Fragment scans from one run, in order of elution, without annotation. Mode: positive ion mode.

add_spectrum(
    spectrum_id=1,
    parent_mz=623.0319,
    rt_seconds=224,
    ions={289.931: 7, 331.944: 12, 351.951: 7, 393.964: 20, 413.971: 14, 415.967: 13, 455.983: 17, 457.979: 5, 475.990: 21, 477.985: 38, 540.004: 92, 541.006: 11, 558.016: 32, 623.032: 100}
)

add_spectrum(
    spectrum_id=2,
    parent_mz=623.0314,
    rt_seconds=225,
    ions={289.932: 6, 331.944: 11, 351.951: 7, 393.964: 21, 413.971: 13, 415.967: 13, 455.983: 18, 457.980: 5, 475.990: 20, 477.985: 36, 540.004: 90, 541.007: 10, 558.016: 32, 623.032: 100}
)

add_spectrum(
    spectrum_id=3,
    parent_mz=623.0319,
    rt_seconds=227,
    ions={289.932: 6, 331.945: 11, 351.952: 8, 393.964: 20, 413.970: 13, 415.966: 12, 455.983: 16, 457.980: 6, 475.990: 19, 477.986: 33, 540.004: 88, 541.006: 10, 558.015: 29, 623.032: 100}
)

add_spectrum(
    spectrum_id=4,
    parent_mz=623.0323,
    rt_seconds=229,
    ions={289.932: 6, 331.945: 10, 351.952: 7, 393.964: 19, 413.971: 12, 415.967: 11, 455.983: 18, 457.980: 6, 475.991: 20, 477.986: 37, 540.004: 90, 541.008: 9, 558.015: 28, 623.032: 100}
)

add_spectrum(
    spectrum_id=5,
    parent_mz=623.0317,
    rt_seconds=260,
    ions={289.932: 6, 331.944: 11, 351.951: 9, 393.964: 22, 413.970: 14, 415.966: 13, 455.983: 18, 457.981: 6, 475.990: 20, 477.985: 36, 540.004: 86, 541.006: 11, 558.014: 31, 623.032: 100}
)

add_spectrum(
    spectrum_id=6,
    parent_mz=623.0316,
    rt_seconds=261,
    ions={289.931: 6, 331.944: 12, 351.952: 8, 393.964: 23, 413.972: 14, 415.966: 14, 455.983: 18, 457.979: 6, 475.990: 23, 477.985: 37, 540.004: 95, 541.007: 11, 558.015: 30, 623.032: 100}
)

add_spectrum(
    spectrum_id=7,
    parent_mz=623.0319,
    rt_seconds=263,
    ions={289.932: 7, 331.945: 12, 351.951: 9, 393.964: 21, 413.971: 13, 415.967: 12, 455.984: 18, 457.980: 6, 475.990: 22, 477.985: 36, 540.004: 88, 541.007: 9, 558.015: 29, 623.032: 100}
)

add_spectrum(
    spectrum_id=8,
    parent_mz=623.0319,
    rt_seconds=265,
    ions={289.931: 6, 331.945: 11, 351.951: 7, 393.964: 20, 413.970: 13, 415.966: 15, 455.983: 19, 457.978: 5, 475.989: 22, 477.985: 34, 540.004: 94, 541.006: 11, 558.015: 33, 623.032: 100}
)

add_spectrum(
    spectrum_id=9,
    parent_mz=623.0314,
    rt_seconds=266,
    ions={289.931: 7, 331.944: 11, 351.951: 8, 393.964: 22, 413.971: 15, 415.967: 13, 455.983: 18, 457.978: 7, 475.990: 20, 477.986: 36, 540.004: 93, 541.008: 9, 558.014: 31, 623.031: 100}
)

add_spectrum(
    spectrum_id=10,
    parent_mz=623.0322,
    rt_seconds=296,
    ions={289.931: 7, 331.944: 10, 351.951: 8, 393.963: 22, 413.970: 15, 415.967: 12, 455.983: 20, 457.978: 6, 475.990: 20, 477.985: 35, 540.004: 93, 541.007: 9, 558.016: 30, 623.032: 100}
)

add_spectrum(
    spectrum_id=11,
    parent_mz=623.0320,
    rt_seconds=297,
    ions={289.931: 6, 331.944: 11, 351.951: 9, 393.964: 24, 413.971: 15, 415.967: 13, 455.983: 19, 457.979: 6, 475.990: 21, 477.986: 37, 540.004: 90, 541.009: 10, 558.015: 32, 623.031: 100}
)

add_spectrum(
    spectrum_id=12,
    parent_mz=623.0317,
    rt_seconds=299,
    ions={289.931: 4, 331.944: 10, 351.952: 7, 353.948: 4, 393.964: 18, 413.971: 12, 415.966: 12, 455.982: 16, 475.989: 18, 477.985: 31, 540.004: 77, 541.006: 7, 558.015: 28, 623.032: 100}
)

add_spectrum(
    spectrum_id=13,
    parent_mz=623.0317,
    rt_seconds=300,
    ions={289.930: 6, 331.945: 11, 351.951: 9, 353.947: 5, 393.965: 22, 413.971: 17, 415.967: 13, 455.984: 19, 475.990: 21, 477.985: 36, 540.004: 92, 541.007: 11, 558.016: 32, 623.032: 100}
)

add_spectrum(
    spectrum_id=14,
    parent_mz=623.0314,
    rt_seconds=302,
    ions={289.930: 6, 331.944: 10, 351.951: 7, 393.964: 22, 413.971: 13, 415.966: 13, 455.984: 18, 457.980: 6, 475.989: 21, 477.986: 37, 540.004: 90, 541.006: 10, 558.016: 32, 623.031: 100}
)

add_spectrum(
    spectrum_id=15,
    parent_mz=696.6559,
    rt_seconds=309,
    ions={311.283: 100, 312.288: 29, 696.649: 17}
)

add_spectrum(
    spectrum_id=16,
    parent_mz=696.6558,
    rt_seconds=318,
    ions={311.283: 100, 312.289: 27, 313.290: 7, 694.622: 5}
)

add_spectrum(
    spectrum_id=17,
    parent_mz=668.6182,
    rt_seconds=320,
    ions={283.251: 100, 284.252: 12, 311.284: 98, 312.286: 12, 313.292: 5, 668.618: 35}
)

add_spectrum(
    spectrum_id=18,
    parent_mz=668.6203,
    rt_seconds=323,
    ions={95.055: 6, 109.071: 4, 283.251: 100, 284.256: 33, 311.284: 93, 312.287: 15, 313.291: 4, 666.594: 4, 668.625: 35}
)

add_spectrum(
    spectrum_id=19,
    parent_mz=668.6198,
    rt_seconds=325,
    ions={283.251: 100, 284.255: 21, 311.285: 92, 312.288: 22, 313.290: 4, 666.597: 9, 668.618: 52}
)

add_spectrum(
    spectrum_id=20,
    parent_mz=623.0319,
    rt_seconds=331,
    ions={289.932: 6, 331.944: 10, 351.952: 8, 393.964: 20, 413.970: 14, 415.966: 12, 455.983: 18, 457.977: 5, 475.989: 20, 477.985: 36, 540.004: 90, 541.007: 11, 558.015: 31, 623.032: 100}
)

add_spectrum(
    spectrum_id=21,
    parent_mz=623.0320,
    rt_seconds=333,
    ions={289.930: 7, 331.944: 11, 351.952: 7, 393.964: 19, 413.971: 13, 415.966: 13, 455.983: 18, 457.979: 5, 475.989: 20, 477.986: 36, 540.004: 89, 541.006: 10, 558.015: 28, 623.032: 100}
)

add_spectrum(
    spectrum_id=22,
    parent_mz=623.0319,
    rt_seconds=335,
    ions={289.931: 8, 331.945: 13, 351.952: 9, 393.964: 24, 413.970: 14, 415.966: 13, 455.983: 21, 457.980: 7, 475.990: 24, 477.985: 38, 540.004: 98, 541.005: 11, 558.014: 31, 623.032: 100}
)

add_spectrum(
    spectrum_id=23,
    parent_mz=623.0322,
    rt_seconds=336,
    ions={289.931: 7, 331.944: 12, 351.952: 8, 393.964: 23, 413.970: 14, 415.966: 13, 455.983: 20, 457.980: 6, 475.990: 22, 477.986: 37, 540.004: 99, 541.005: 11, 558.015: 31, 623.032: 100}
)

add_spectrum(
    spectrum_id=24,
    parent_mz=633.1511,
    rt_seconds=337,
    ions={223.048: 14, 225.044: 9, 237.097: 5, 286.996: 7, 301.040: 5, 355.057: 6, 356.063: 10, 357.062: 17, 373.098: 5, 559.269: 9, 587.274: 5, 619.300: 17, 633.149: 100}
)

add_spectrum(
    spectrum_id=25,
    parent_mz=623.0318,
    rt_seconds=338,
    ions={289.931: 6, 331.945: 12, 351.951: 8, 393.964: 21, 413.972: 13, 415.966: 13, 455.983: 18, 457.979: 6, 475.990: 20, 477.986: 34, 540.004: 89, 541.007: 11, 558.015: 30, 623.032: 100}
)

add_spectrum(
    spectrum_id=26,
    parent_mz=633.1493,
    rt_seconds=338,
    ions={223.047: 7, 225.040: 5, 284.998: 6, 285.997: 3, 286.999: 6, 299.054: 9, 301.046: 4, 355.063: 12, 356.064: 5, 357.058: 10, 358.062: 5, 361.019: 4, 619.293: 8, 633.150: 100}
)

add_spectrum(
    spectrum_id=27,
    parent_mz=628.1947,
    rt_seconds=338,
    ions={167.035: 11, 223.047: 37, 225.026: 18, 281.037: 10, 284.996: 24, 299.050: 40, 300.050: 9, 341.006: 10, 355.063: 100, 356.062: 22, 357.059: 11, 359.021: 21, 371.094: 13, 625.043: 21}
)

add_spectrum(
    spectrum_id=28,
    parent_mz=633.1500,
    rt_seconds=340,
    ions={223.046: 5, 225.044: 7, 227.023: 4, 284.996: 6, 285.997: 5, 299.051: 7, 300.047: 4, 301.051: 7, 355.061: 7, 356.066: 5, 357.059: 11, 361.013: 4, 559.274: 3, 633.149: 100}
)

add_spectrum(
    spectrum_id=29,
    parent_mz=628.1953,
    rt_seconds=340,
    ions={167.034: 11, 223.048: 53, 224.046: 11, 225.027: 28, 284.996: 39, 299.050: 61, 341.009: 11, 355.063: 100, 356.062: 41, 357.061: 19, 359.019: 32, 360.024: 11, 371.090: 15, 625.038: 15}
)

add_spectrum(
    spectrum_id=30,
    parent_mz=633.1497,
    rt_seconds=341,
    ions={223.045: 5, 224.051: 4, 225.045: 6, 227.025: 4, 284.999: 5, 286.998: 4, 299.051: 3, 301.046: 6, 302.045: 3, 355.064: 5, 356.060: 9, 357.060: 16, 373.092: 4, 633.150: 100}
)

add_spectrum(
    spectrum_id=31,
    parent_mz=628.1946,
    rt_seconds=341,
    ions={223.048: 42, 225.029: 25, 266.984: 12, 284.997: 25, 299.051: 56, 300.050: 13, 355.062: 100, 356.062: 32, 357.060: 15, 359.022: 15, 360.024: 10, 371.095: 23, 429.086: 11, 625.038: 27}
)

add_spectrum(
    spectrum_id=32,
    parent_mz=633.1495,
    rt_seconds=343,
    ions={73.014: 4, 223.050: 10, 224.047: 3, 225.030: 3, 285.999: 3, 299.050: 3, 300.055: 3, 301.051: 8, 355.062: 7, 356.065: 6, 357.059: 11, 358.060: 3, 431.078: 3, 633.150: 100}
)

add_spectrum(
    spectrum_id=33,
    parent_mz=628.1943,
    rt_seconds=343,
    ions={149.020: 12, 223.047: 38, 225.030: 18, 281.037: 14, 284.997: 34, 299.050: 53, 300.050: 11, 341.009: 11, 355.061: 100, 356.062: 37, 357.058: 16, 359.019: 28, 371.093: 17, 625.039: 43}
)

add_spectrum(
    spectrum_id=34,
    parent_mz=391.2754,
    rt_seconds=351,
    ions={134.074: 5, 149.000: 100, 167.013: 10, 391.275: 27}
)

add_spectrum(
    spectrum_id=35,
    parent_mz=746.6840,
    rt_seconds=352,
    ions={122.072: 5, 413.269: 5, 627.607: 24, 628.604: 10, 656.661: 5, 664.038: 4, 743.731: 18, 744.739: 52, 746.682: 100}
)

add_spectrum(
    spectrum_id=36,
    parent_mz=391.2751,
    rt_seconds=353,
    ions={149.000: 100, 150.003: 9, 391.275: 28}
)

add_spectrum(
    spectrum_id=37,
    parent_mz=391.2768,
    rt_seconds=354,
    ions={149.000: 100, 150.004: 5, 184.870: 5, 225.026: 4, 263.148: 4, 389.194: 4, 389.246: 6, 391.276: 37}
)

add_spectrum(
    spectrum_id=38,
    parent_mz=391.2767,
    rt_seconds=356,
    ions={134.072: 5, 149.000: 100, 150.002: 8, 167.012: 6, 391.276: 27}
)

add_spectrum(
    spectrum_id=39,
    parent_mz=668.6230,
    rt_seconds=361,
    ions={121.036: 6, 184.868: 5, 195.081: 8, 209.056: 7, 283.249: 100, 284.258: 29, 311.284: 92, 312.287: 22, 666.601: 10, 666.692: 15, 668.614: 38}
)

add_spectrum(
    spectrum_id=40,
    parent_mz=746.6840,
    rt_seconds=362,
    ions={93.040: 5, 105.043: 5, 622.012: 5, 627.612: 30, 628.614: 8, 664.038: 6, 743.727: 20, 744.742: 59, 746.688: 100}
)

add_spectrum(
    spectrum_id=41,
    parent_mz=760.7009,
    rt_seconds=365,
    ions={299.051: 8, 641.626: 15, 642.628: 4, 718.649: 5, 757.740: 10, 758.755: 30, 760.699: 100}
)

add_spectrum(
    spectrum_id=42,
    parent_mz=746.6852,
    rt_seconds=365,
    ions={627.607: 21, 628.620: 12, 656.659: 8, 743.736: 14, 744.740: 70, 746.686: 100}
)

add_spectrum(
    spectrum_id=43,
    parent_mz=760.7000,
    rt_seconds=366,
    ions={107.057: 4, 184.869: 4, 299.048: 4, 311.131: 4, 641.623: 22, 642.630: 5, 757.747: 12, 758.680: 14, 758.759: 29, 760.703: 100}
)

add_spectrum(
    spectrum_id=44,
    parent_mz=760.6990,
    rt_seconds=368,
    ions={123.015: 9, 483.397: 5, 641.622: 16, 642.625: 4, 643.644: 4, 757.743: 10, 758.754: 32, 760.701: 100}
)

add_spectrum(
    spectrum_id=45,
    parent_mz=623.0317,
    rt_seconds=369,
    ions={289.932: 6, 331.944: 11, 351.951: 8, 393.964: 21, 413.971: 12, 415.966: 13, 455.983: 18, 457.979: 6, 475.990: 20, 477.985: 35, 540.004: 92, 541.007: 9, 558.015: 28, 623.032: 100}
)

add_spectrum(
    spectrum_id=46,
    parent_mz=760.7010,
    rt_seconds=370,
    ions={167.036: 3, 483.403: 4, 619.542: 4, 641.620: 17, 642.625: 9, 694.730: 3, 757.743: 13, 758.746: 29, 760.699: 100}
)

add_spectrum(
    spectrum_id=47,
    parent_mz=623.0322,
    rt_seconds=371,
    ions={289.932: 7, 331.944: 11, 351.951: 8, 393.964: 21, 413.971: 12, 415.966: 12, 455.983: 18, 457.977: 5, 475.990: 19, 477.985: 35, 540.004: 87, 541.006: 9, 558.016: 29, 623.032: 100}
)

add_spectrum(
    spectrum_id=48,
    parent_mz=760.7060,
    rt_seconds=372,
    ions={111.094: 4, 131.062: 4, 181.062: 5, 641.621: 18, 642.627: 8, 757.746: 11, 758.755: 29, 760.703: 100}
)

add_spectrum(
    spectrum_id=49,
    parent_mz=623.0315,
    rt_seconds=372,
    ions={289.932: 7, 331.943: 12, 351.951: 9, 393.965: 23, 413.971: 15, 415.966: 13, 455.982: 21, 457.980: 7, 475.990: 22, 477.985: 37, 540.004: 93, 541.008: 10, 558.014: 31, 623.031: 100}
)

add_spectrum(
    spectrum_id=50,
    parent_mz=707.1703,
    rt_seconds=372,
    ions={223.047: 4, 285.996: 4, 286.993: 4, 300.050: 6, 301.046: 6, 356.066: 9, 357.061: 13, 360.020: 5, 361.020: 4, 373.089: 4, 703.699: 5, 704.662: 5, 704.707: 8, 707.171: 100}
)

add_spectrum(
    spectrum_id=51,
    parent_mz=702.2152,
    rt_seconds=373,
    ions={223.046: 41, 266.984: 17, 281.039: 19, 284.995: 27, 299.049: 54, 355.061: 100, 356.062: 29, 357.062: 18, 359.021: 38, 371.094: 19, 429.086: 17, 613.599: 18, 698.682: 23, 700.678: 23}
)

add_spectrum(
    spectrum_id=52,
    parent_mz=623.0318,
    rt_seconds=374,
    ions={289.932: 6, 331.945: 10, 351.951: 7, 393.964: 21, 413.971: 12, 415.968: 12, 455.984: 18, 457.979: 6, 475.990: 19, 477.985: 37, 540.004: 88, 541.006: 10, 558.015: 29, 623.031: 100}
)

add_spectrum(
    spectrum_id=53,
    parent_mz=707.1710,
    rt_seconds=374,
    ions={223.046: 5, 225.039: 5, 284.999: 4, 286.997: 7, 299.051: 5, 301.044: 5, 355.062: 12, 356.062: 7, 357.060: 8, 358.061: 4, 373.095: 4, 703.700: 5, 704.706: 6, 707.170: 100}
)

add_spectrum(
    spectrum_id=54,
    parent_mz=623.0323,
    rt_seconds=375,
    ions={289.931: 6, 331.944: 10, 351.951: 8, 393.964: 20, 413.971: 13, 415.967: 11, 455.983: 16, 457.977: 5, 475.989: 18, 477.985: 34, 540.004: 85, 541.007: 8, 558.015: 28, 623.032: 100}
)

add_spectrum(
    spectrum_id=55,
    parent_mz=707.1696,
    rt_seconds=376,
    ions={223.046: 12, 224.050: 4, 284.999: 8, 285.995: 4, 299.055: 6, 355.063: 12, 356.062: 11, 357.060: 11, 359.020: 6, 361.016: 8, 373.087: 5, 703.694: 6, 704.707: 7, 707.169: 100}
)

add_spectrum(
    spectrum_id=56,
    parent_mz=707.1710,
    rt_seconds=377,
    ions={223.046: 7, 225.026: 5, 284.995: 4, 299.051: 9, 300.051: 5, 311.285: 4, 355.059: 8, 356.064: 11, 357.059: 11, 360.019: 5, 361.016: 6, 703.706: 5, 704.710: 6, 707.171: 100}
)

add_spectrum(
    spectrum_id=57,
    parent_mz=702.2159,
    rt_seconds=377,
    ions={149.023: 13, 223.048: 37, 225.029: 13, 281.037: 16, 284.998: 24, 299.051: 44, 355.062: 100, 356.064: 30, 357.063: 16, 359.018: 54, 360.021: 14, 371.093: 23, 429.084: 28, 700.686: 19}
)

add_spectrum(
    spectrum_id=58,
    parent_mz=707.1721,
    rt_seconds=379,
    ions={223.046: 6, 225.027: 7, 281.043: 5, 299.051: 6, 343.006: 9, 355.060: 9, 357.057: 14, 358.062: 5, 359.018: 5, 361.017: 8, 371.091: 5, 703.698: 9, 704.710: 10, 707.167: 100}
)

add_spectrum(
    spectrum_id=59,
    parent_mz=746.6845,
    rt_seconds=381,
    ions={119.060: 6, 209.061: 6, 295.100: 7, 627.607: 28, 628.605: 6, 656.633: 8, 664.030: 6, 743.537: 6, 743.590: 5, 743.735: 33, 744.668: 9, 744.739: 76, 746.689: 100}
)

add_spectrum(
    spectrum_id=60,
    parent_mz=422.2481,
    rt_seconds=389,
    ions={114.100: 100, 115.102: 11, 123.016: 7, 160.110: 9, 184.869: 6, 422.251: 20}
)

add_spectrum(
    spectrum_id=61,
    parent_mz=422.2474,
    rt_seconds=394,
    ions={100.081: 12, 114.100: 100, 115.102: 5, 146.083: 5, 148.998: 5, 195.044: 5, 422.249: 17}
)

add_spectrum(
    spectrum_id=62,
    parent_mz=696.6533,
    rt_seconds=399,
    ions={190.879: 4, 311.283: 100, 312.290: 27, 613.590: 5, 694.725: 5, 696.651: 24}
)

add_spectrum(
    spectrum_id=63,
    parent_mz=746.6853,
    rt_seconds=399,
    ions={97.076: 6, 284.805: 7, 627.618: 21, 628.624: 12, 655.646: 5, 656.640: 6, 742.722: 7, 743.728: 24, 744.740: 100, 746.685: 87}
)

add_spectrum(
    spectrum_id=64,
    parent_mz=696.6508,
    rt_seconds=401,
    ions={190.884: 11, 311.285: 100, 312.288: 27, 313.294: 4, 694.642: 5, 694.716: 9, 696.653: 44}
)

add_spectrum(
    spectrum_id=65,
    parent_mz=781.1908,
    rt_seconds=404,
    ions={223.048: 10, 225.045: 7, 299.050: 11, 300.050: 7, 301.057: 7, 355.064: 18, 356.063: 13, 357.058: 19, 359.020: 10, 359.060: 7, 361.019: 7, 371.092: 8, 373.088: 7, 781.190: 100}
)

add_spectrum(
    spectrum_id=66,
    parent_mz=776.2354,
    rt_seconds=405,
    ions={223.048: 35, 225.028: 15, 281.038: 17, 284.997: 21, 299.050: 54, 300.048: 12, 355.062: 100, 356.064: 35, 357.060: 14, 359.021: 49, 360.017: 14, 371.093: 25, 429.086: 18, 774.716: 31}
)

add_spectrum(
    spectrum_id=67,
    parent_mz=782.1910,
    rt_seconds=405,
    ions={223.046: 6, 299.052: 9, 300.052: 4, 301.044: 7, 355.060: 10, 356.063: 16, 357.055: 13, 358.061: 8, 359.020: 5, 359.059: 6, 360.021: 6, 778.728: 5, 779.528: 5, 782.190: 100}
)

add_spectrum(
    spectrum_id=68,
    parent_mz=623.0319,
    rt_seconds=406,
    ions={289.931: 7, 331.945: 12, 351.951: 9, 393.964: 23, 413.971: 13, 415.967: 14, 455.983: 18, 457.979: 6, 475.989: 24, 477.985: 40, 540.004: 94, 541.007: 12, 558.015: 31, 623.031: 100}
)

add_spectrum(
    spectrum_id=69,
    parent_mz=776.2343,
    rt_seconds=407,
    ions={167.035: 10, 223.047: 32, 281.039: 14, 284.997: 23, 299.051: 34, 300.051: 12, 355.061: 100, 356.062: 34, 357.060: 19, 359.018: 36, 371.093: 24, 429.084: 16, 430.085: 11, 774.717: 30}
)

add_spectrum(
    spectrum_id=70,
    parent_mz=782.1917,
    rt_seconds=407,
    ions={281.041: 5, 284.800: 9, 299.049: 5, 301.045: 6, 355.065: 14, 356.055: 5, 357.059: 17, 358.061: 12, 359.023: 5, 360.020: 14, 361.022: 5, 432.087: 7, 778.741: 5, 782.192: 100}
)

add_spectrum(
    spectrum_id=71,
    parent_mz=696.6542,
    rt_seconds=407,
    ions={190.882: 6, 311.284: 100, 312.288: 22, 313.283: 5, 613.587: 5, 694.612: 4, 694.730: 9, 696.654: 24}
)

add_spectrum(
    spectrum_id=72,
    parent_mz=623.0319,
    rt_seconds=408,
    ions={289.931: 7, 331.944: 11, 351.951: 8, 393.963: 21, 413.971: 13, 415.967: 13, 455.983: 20, 457.980: 6, 475.989: 20, 477.985: 34, 540.004: 95, 541.007: 11, 558.015: 27, 623.032: 100}
)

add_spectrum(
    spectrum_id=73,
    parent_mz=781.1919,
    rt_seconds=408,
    ions={281.036: 7, 299.053: 11, 300.051: 7, 301.050: 11, 355.062: 25, 356.061: 19, 357.060: 23, 359.016: 10, 360.017: 10, 361.018: 12, 371.090: 7, 372.093: 7, 779.535: 8, 781.191: 100}
)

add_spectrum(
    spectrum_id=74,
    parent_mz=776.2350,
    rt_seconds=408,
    ions={223.047: 26, 281.036: 11, 284.996: 24, 297.071: 15, 299.050: 45, 300.051: 10, 355.061: 100, 356.061: 34, 357.061: 13, 359.022: 32, 360.021: 11, 371.093: 25, 429.085: 18, 774.714: 38}
)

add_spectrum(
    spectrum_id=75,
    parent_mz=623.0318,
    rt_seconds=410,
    ions={289.931: 6, 331.945: 11, 351.952: 7, 393.964: 20, 413.970: 12, 415.966: 12, 455.982: 19, 457.979: 6, 475.990: 21, 477.985: 34, 540.004: 89, 541.007: 10, 558.015: 29, 623.032: 100}
)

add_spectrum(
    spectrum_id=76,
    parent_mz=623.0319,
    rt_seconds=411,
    ions={289.930: 5, 331.944: 12, 351.953: 8, 393.964: 22, 413.970: 14, 415.966: 14, 455.982: 19, 457.979: 5, 475.989: 20, 477.985: 36, 540.004: 90, 541.008: 9, 558.014: 31, 623.031: 100}
)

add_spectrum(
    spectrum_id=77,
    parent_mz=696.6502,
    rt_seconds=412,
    ions={123.015: 4, 190.881: 15, 311.284: 100, 312.286: 26, 535.298: 5, 591.355: 5, 613.595: 5, 647.412: 5, 694.726: 6, 696.656: 33}
)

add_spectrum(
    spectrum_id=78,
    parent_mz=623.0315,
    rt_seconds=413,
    ions={289.931: 7, 331.945: 12, 351.952: 9, 393.964: 23, 413.970: 16, 415.967: 13, 455.983: 20, 457.980: 7, 475.989: 22, 477.985: 40, 540.004: 99, 541.008: 10, 558.015: 31, 623.032: 100}
)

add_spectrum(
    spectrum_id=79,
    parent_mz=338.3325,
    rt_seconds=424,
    ions={71.050: 8, 83.053: 5, 88.045: 6, 97.071: 7, 114.062: 8, 121.073: 5, 135.091: 7, 156.117: 6, 163.129: 5, 256.248: 100, 257.250: 7, 279.143: 6, 296.324: 9, 338.331: 18}
)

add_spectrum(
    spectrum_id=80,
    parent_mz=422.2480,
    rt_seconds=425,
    ions={100.081: 5, 105.040: 5, 114.100: 100, 115.105: 12, 160.112: 7, 235.113: 4, 365.181: 6, 419.276: 4, 420.308: 5, 422.245: 15}
)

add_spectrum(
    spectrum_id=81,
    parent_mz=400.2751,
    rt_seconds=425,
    ions={123.059: 5, 400.273: 100}
)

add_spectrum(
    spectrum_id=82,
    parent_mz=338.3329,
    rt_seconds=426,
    ions={83.052: 10, 95.057: 8, 100.047: 16, 111.088: 13, 122.080: 6, 125.070: 6, 135.092: 10, 139.085: 6, 256.249: 100, 257.252: 17, 258.251: 6, 296.325: 12, 303.294: 6, 338.334: 19}
)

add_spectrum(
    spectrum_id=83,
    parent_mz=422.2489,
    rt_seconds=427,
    ions={85.056: 5, 100.082: 5, 114.101: 100, 115.104: 11, 121.039: 7, 121.075: 5, 160.108: 4, 179.047: 5, 422.247: 16}
)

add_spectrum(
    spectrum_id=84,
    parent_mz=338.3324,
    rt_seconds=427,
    ions={69.034: 9, 83.054: 12, 93.038: 5, 97.071: 9, 100.046: 9, 109.071: 12, 111.052: 6, 135.093: 13, 139.088: 9, 256.250: 100, 257.253: 21, 338.332: 40}
)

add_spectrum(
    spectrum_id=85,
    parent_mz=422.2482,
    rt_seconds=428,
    ions={100.082: 11, 114.100: 100, 115.105: 12, 121.038: 6, 123.016: 7, 193.065: 8, 223.079: 4, 420.273: 6, 422.246: 21}
)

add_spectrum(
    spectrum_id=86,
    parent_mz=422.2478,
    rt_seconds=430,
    ions={100.083: 7, 114.100: 100, 115.106: 11, 121.072: 4, 160.112: 8, 177.066: 4, 349.157: 5, 351.170: 4, 363.132: 4, 422.247: 25}
)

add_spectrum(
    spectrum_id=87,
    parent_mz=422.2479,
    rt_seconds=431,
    ions={100.083: 11, 114.100: 100, 115.104: 11, 121.038: 8, 177.067: 9, 235.075: 7, 349.151: 6, 363.203: 5, 365.189: 6, 422.250: 15}
)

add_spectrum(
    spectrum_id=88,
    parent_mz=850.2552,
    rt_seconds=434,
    ions={223.046: 16, 281.037: 12, 284.998: 19, 297.072: 11, 299.052: 37, 355.060: 100, 356.062: 35, 357.059: 16, 359.020: 26, 360.022: 13, 371.092: 32, 372.095: 12, 429.084: 20, 430.085: 16}
)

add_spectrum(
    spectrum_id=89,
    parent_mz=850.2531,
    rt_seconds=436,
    ions={223.046: 18, 281.037: 11, 284.997: 17, 299.050: 34, 341.009: 10, 355.061: 100, 356.061: 32, 357.059: 20, 359.021: 28, 371.093: 29, 372.094: 11, 373.090: 10, 429.085: 19, 430.083: 11}
)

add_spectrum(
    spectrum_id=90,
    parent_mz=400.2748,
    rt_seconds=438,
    ions={100.082: 5, 105.044: 5, 210.065: 5, 400.274: 100}
)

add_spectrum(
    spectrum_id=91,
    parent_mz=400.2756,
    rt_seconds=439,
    ions={123.016: 6, 139.053: 6, 173.073: 7, 362.248: 5, 398.284: 6, 400.275: 100}
)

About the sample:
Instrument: impact HD
Run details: run type: pooled QC
Dataset: Moorena bouillonii extracts
